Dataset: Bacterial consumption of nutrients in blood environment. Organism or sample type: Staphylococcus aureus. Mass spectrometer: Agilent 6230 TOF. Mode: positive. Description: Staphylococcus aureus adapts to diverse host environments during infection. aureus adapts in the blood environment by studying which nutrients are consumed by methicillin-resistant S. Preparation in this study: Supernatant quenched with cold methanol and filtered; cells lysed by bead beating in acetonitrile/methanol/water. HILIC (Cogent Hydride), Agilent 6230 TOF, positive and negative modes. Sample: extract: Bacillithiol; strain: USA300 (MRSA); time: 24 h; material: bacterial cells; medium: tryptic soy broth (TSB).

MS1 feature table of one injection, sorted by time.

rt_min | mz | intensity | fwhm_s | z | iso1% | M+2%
12.74 | 212.180 | 2.3e4 | 7 | - | - | -
12.74 | 341.119 | 2.1e4 | 13 | 1 | 23 | -
12.74 | 126.103 | 1.7e4 | 5 | - | - | -
12.74 | 178.138 | 1.4e4 | 6 | - | - | -
12.74 | 543.156 | 6.5e3 | 10 | - | - | -
12.76 | 186.163 | 2.2e4 | 5 | - | - | -
12.76 | 226.193 | 8.0e3 | 9 | - | - | -
12.76 | 241.204 | 7.7e3 | 5 | - | - | -
12.76 | 242.193 | 6.2e3 | 12 | - | - | -
12.78 | 257.204 | 3.1e4 | 5 | - | - | -
12.78 | 303.210 | 1.4e4 | 4 | - | - | -
12.78 | 310.209 | 1.1e4 | 48 | - | - | -
12.78 | 323.212 | 8.8e3 | 6 | - | - | -
12.78 | 556.286 | 6.8e3 | 88 | - | - | -
12.78 | 1041.454 | 6.8e3 | 6 | 1 | 53 | -
12.78 | 137.066 | 6.0e3 | 14 | - | - | -
12.79 | 322.197 | 1.1e4 | 6 | - | - | -
12.79 | 339.213 | 9.7e3 | 13 | - | - | -
12.79 | 328.286 | 7.5e3 | 7 | - | - | -
12.79 | 365.176 | 7.2e3 | 9 | - | - | -
12.79 | 965.473 | 6.3e3 | 22 | - | - | -
12.81 | 317.225 | 5.3e4 | 5 | 1 | 26 | -
12.81 | 244.172 | 3.7e4 | 4 | - | - | -
12.81 | 230.155 | 1.4e4 | 4 | - | - | -
12.81 | 83.048 | 9.7e3 | 14 | - | - | -
12.81 | 314.238 | 7.4e3 | 5 | - | - | -
12.81 | 603.345 | 7.4e3 | 14 | - | - | -
12.83 | 130.090 | 1.4e4 | 19 | - | - | -
12.83 | 175.148 | 1.3e4 | 4 | - | - | -
12.83 | 134.086 | 7.0e3 | 17 | - | - | -
12.83 | 301.237 | 7.0e3 | 7 | - | - | -
12.86 | 997.419 | 6.2e3 | 55 | - | - | -
12.88 | 384.271 | 4.9e4 | 5 | 1 | 24 | -
12.88 | 51.058 | 4.3e4 | 4 | - | - | -
12.88 | 58.065 | 3.9e4 | 6 | - | - | -
12.88 | 331.241 | 3.3e4 | 6 | 1 | 23 | -
12.88 | 202.196 | 3.2e4 | 5 | - | - | -
12.88 | 220.207 | 2.3e4 | 5 | - | - | -
12.88 | 114.612 | 2.1e4 | 6 | - | - | -
12.88 | 78.579 | 1.4e4 | 4 | - | - | -
12.88 | 168.149 | 1.2e4 | 7 | - | - | -
12.88 | 151.130 | 1.1e4 | 7 | - | - | -
12.88 | 99.087 | 9.0e3 | 6 | - | - | -
12.88 | 1041.473 | 6.6e3 | 9 | - | - | -
12.88 | 289.231 | 6.6e3 | 4 | - | - | -
12.88 | 818.364 | 6.3e3 | 118 | - | - | -
12.89 | 217.207 | 4.0e4 | 6 | - | - | -
12.89 | 94.601 | 2.7e4 | 7 | - | - | -
12.89 | 172.622 | 1.1e4 | 4 | 2 | 36 | -
12.91 | 617.333 | 7.0e3 | 8 | - | - | -
12.93 | 85.586 | 3.9e4 | 5 | - | - | -
12.93 | 113.108 | 2.4e4 | 8 | - | - | -
12.93 | 179.630 | 1.7e4 | 6 | - | - | -
12.93 | 301.265 | 1.7e4 | 5 | - | - | -
12.93 | 71.571 | 1.7e4 | 4 | - | - | -
12.93 | 287.250 | 1.6e4 | 9 | - | - | -
12.93 | 358.252 | 1.2e4 | 5 | - | - | -
12.93 | 434.283 | 9.4e3 | 4 | - | - | -
12.93 | 306.272 | 8.8e3 | 4 | - | - | -
12.94 | 216.212 | 4.1e4 | 5 | - | - | -
12.94 | 425.296 | 2.0e4 | 8 | 1 | 30 | -
12.94 | 241.207 | 9.3e3 | 6 | - | - | -
12.94 | 132.136 | 8.2e3 | 31 | - | - | -
12.94 | 316.241 | 7.3e3 | 5 | - | - | -
12.96 | 195.164 | 2.0e4 | 6 | - | - | -
12.96 | 322.190 | 9.9e3 | 47 | - | - | -
12.98 | 273.235 | 2.3e4 | 5 | - | - | -
12.98 | 643.351 | 1.0e4 | 9 | 1 | 47 | -
12.98 | 249.177 | 9.0e3 | 4 | - | - | -
12.99 | 133.121 | 4.6e4 | 39 | - | - | -
12.99 | 407.288 | 1.2e4 | 5 | - | - | -
12.99 | 204.152 | 7.6e3 | 7 | - | - | -
12.99 | 295.218 | 7.3e3 | 49 | - | - | -
12.99 | 669.368 | 7.2e3 | 18 | - | - | -
13.01 | 189.164 | 3.7e4 | 5 | - | - | -
13.01 | 130.095 | 1.4e4 | 8 | - | - | -
13.01 | 258.235 | 1.2e4 | 8 | - | - | -
13.01 | 997.422 | 6.3e3 | 9 | - | - | -
13.01 | 1052.533 | 5.9e3 | 4 | - | - | -
13.03 | 451.309 | 3.1e4 | 6 | 1 | 35 | -
13.03 | 216.222 | 1.1e4 | 4 | - | - | -
13.04 | 677.342 | 7.9e3 | 44 | - | - | -
13.04 | 270.234 | 6.0e3 | 4 | - | - | -
13.06 | 101.600 | 8.3e3 | 4 | - | - | -
13.06 | 350.330 | 7.8e3 | 77 | - | - | -
13.08 | 335.299 | 1.9e4 | 5 | - | - | -
13.09 | 242.239 | 4.2e4 | 4 | - | - | -
13.09 | 316.277 | 1.7e4 | 4 | - | - | -
13.09 | 259.266 | 1.4e4 | 4 | - | - | -
13.09 | 477.322 | 1.3e4 | 6 | - | - | -
13.09 | 429.269 | 9.6e3 | 5 | - | - | -
13.09 | 195.068 | 7.2e3 | 14 | - | - | -
13.11 | 244.208 | 9.1e3 | 6 | - | - | -
13.13 | 240.223 | 8.2e3 | 4 | - | - | -
13.14 | 1008.500 | 6.7e3 | 55 | - | - | -
13.14 | 279.107 | 5.9e3 | 17 | - | - | -
13.16 | 179.088 | 3.7e4 | 16 | - | - | -
13.16 | 285.282 | 2.0e4 | 6 | - | - | -
13.16 | 200.035 | 1.0e4 | 87 | - | - | -
13.16 | 176.028 | 6.7e3 | 120 | - | - | -
13.16 | 960.493 | 5.9e3 | 7 | - | - | -
13.18 | 921.462 | 8.0e3 | 27 | - | - | -
13.19 | 916.472 | 6.9e3 | 10 | - | - | -
13.19 | 916.080 | 6.5e3 | 5 | - | - | -
13.21 | 877.445 | 7.2e3 | 7 | - | - | -
13.21 | 984.522 | 5.9e3 | 9 | - | - | -
13.24 | 223.085 | 7.3e3 | 22 | - | - | -
13.26 | 222.071 | 8.2e3 | 46 | - | - | -
13.26 | 833.403 | 7.7e3 | 14 | - | - | -
13.26 | 1041.432 | 7.3e3 | 9 | - | - | -
13.28 | 965.483 | 7.6e3 | 46 | - | - | -
13.29 | 116.977 | 6.9e3 | 193 | - | - | -
13.33 | 247.194 | 1.3e4 | 5 | - | - | -
13.33 | 233.072 | 1.0e4 | 21 | - | - | -
13.33 | 789.378 | 6.7e3 | 9 | - | - | -
13.33 | 896.475 | 6.4e3 | 5 | - | - | -
13.33 | 1128.516 | 6.1e3 | 14 | - | - | -
13.33 | 1129.501 | 6.0e3 | 11 | - | - | -
13.34 | 952.387 | 7.3e3 | 9 | - | - | -
13.36 | 357.283 | 9.0e3 | 10 | - | - | -
13.36 | 756.416 | 6.8e3 | 30 | - | - | -
13.36 | 878.450 | 6.4e3 | 32 | - | - | -
13.36 | 245.065 | 5.9e3 | 6 | - | - | -
13.38 | 254.240 | 2.6e4 | 6 | - | - | -
13.38 | 833.413 | 7.9e3 | 31 | - | - | -
13.38 | 419.782 | 7.3e3 | 5 | - | - | -
13.38 | 1009.509 | 6.1e3 | 56 | - | - | -
13.39 | 280.209 | 8.6e3 | 4 | - | - | -
13.39 | 827.444 | 7.2e3 | 7 | - | - | -
13.39 | 271.049 | 7.0e3 | 21 | - | - | -
13.43 | 379.289 | 7.3e3 | 4 | - | - | -
13.46 | 1085.468 | 8.5e3 | 32 | - | - | -
13.48 | 223.087 | 7.5e3 | 9 | - | - | -
13.49 | 383.298 | 1.1e4 | 8 | - | - | -
13.49 | 921.451 | 7.4e3 | 20 | - | - | -
13.49 | 270.110 | 6.1e3 | 83 | - | - | -
13.51 | 228.201 | 9.5e3 | 108 | - | - | -
13.51 | 195.069 | 9.3e3 | 12 | - | - | -
13.51 | 211.196 | 7.7e3 | 4 | - | - | -
13.51 | 1041.436 | 7.3e3 | 13 | - | - | -
13.53 | 285.092 | 7.6e3 | 8 | - | - | -
13.54 | 223.084 | 7.7e3 | 6 | - | - | -
13.58 | 177.077 | 2.2e4 | 69 | - | - | -
13.58 | 297.280 | 1.0e4 | 8 | - | - | -
13.58 | 292.221 | 7.3e3 | 9 | - | - | -
13.59 | 290.240 | 1.3e4 | 11 | - | - | -
13.59 | 333.283 | 9.0e3 | 8 | - | - | -
13.61 | 250.185 | 1.3e4 | 111 | - | - | -
13.61 | 325.276 | 8.4e3 | 5 | - | - | -
13.61 | 271.086 | 6.9e3 | 12 | - | - | -
13.66 | 154.136 | 6.1e3 | 6 | - | - | -
13.68 | 307.267 | 3.2e4 | 8 | - | - | -
13.69 | 373.311 | 1.1e4 | 13 | - | - | -
13.71 | 996.595 | 1.7e4 | 16 | 1 | 70 | -
13.71 | 245.067 | 8.2e3 | 13 | - | - | -
13.71 | 438.381 | 7.0e3 | 42 | - | - | -
13.72 | 996.599 | 1.7e4 | 13 | 1 | 70 | -
13.72 | 295.213 | 9.3e3 | 21 | - | - | -
13.72 | 213.108 | 6.8e3 | 15 | - | - | -
13.72 | 255.224 | 6.1e3 | 6 | - | - | -
13.74 | 498.811 | 3.4e4 | 12 | 2 | 63 | -
13.74 | 233.074 | 1.1e4 | 30 | - | - | -
13.74 | 294.870 | 7.4e3 | 8 | - | - | -
13.76 | 295.266 | 2.7e4 | 9 | - | - | -
13.76 | 225.212 | 2.6e4 | 9 | - | - | -
13.76 | 363.260 | 6.8e3 | 17 | - | - | -
13.77 | 339.292 | 7.8e3 | 8 | - | - | -
13.77 | 387.327 | 7.5e3 | 6 | - | - | -
13.81 | 193.090 | 1.2e4 | 39 | - | - | -
13.82 | 153.078 | 6.1e3 | 39 | - | - | -
13.82 | 201.107 | 6.0e3 | 14 | - | - | -
13.84 | 252.224 | 1.9e4 | 8 | - | - | -
13.86 | 285.090 | 9.1e3 | 32 | - | - | -
13.91 | 255.121 | 7.0e3 | 50 | - | - | -
13.92 | 323.298 | 2.2e4 | 9 | 1 | 23 | -
13.92 | 254.239 | 1.6e4 | 9 | - | - | -
13.92 | 282.234 | 8.2e3 | 19 | - | - | -
13.94 | 384.780 | 2.9e4 | 11 | 2 | 55 | -
13.94 | 195.069 | 7.9e3 | 14 | - | - | -
13.94 | 768.538 | 7.5e3 | 10 | 1 | 51 | -
13.99 | 389.306 | 1.2e4 | 9 | - | - | -
13.99 | 142.093 | 6.2e3 | 31 | - | - | -
14.01 | 882.568 | 1.8e4 | 13 | 1 | 61 | 25
14.01 | 199.132 | 9.3e3 | 20 | - | - | -
14.01 | 223.087 | 8.9e3 | 49 | - | - | -
14.01 | 213.108 | 7.1e3 | 6 | - | - | -
14.02 | 158.158 | 1.0e4 | 169 | - | - | -
14.02 | 321.247 | 1.0e4 | 10 | - | - | -
14.02 | 245.065 | 8.9e3 | 12 | - | - | -
14.02 | 270.114 | 6.1e3 | 13 | - | - | -
14.04 | 264.224 | 5.3e4 | 10 | 1 | 20 | -
14.04 | 441.796 | 5.1e4 | 12 | 2 | 50 | -
14.04 | 337.313 | 1.4e4 | 6 | - | - | -
14.04 | 195.124 | 6.1e3 | 31 | - | - | -
14.06 | 425.782 | 2.8e4 | 11 | 2 | 59 | -
14.06 | 850.542 | 2.2e4 | 11 | 1 | 50 | 22
14.07 | 193.094 | 1.3e4 | 29 | - | - | -
14.07 | 295.217 | 1.0e4 | 38 | - | - | -
14.07 | 167.093 | 6.9e3 | 8 | - | - | -
14.07 | 255.117 | 6.8e3 | 10 | - | - | -
